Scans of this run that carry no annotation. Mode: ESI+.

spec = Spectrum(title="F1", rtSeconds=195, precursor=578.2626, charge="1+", msms=[(415.190,100),(414.187,82),(80.989,73),(80.993,73),(248.105,69),(273.832,47),(136.177,38)])

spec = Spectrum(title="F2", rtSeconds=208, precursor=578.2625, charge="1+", msms=[(578.264,100),(413.186,25),(335.136,24),(248.106,18),(170.864,5),(265.795,4),(280.992,4)])

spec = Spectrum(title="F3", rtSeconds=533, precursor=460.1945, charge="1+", msms=[(391.147,100),(414.164,29),(373.135,15),(409.158,13),(337.112,9),(396.155,8),(277.007,6),(437.182,4),(258.996,3),(355.129,3),(414.214,3),(393.154,2),(432.173,2)])

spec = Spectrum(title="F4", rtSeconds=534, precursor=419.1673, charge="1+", msms=[(391.147,100),(373.141,16),(409.159,13),(414.165,8),(416.698,8),(191.924,8),(118.967,7)])

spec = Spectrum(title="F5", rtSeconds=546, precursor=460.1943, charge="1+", msms=[(391.147,100),(414.164,28),(373.136,19),(409.159,14),(337.112,11),(396.153,9),(355.131,5),(277.007,5),(378.146,3),(437.184,2)])

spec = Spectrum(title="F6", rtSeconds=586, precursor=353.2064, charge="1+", msms=[(353.207,100),(116.072,7),(325.062,7),(325.387,6),(295.300,6)])

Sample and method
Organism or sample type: Cyanobacteria
Acquired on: Q Exactive
Method: Q Exactive positive, data-dependent top 11
Study: Cyanobacteria 2286 metabolomics on Q Exactive
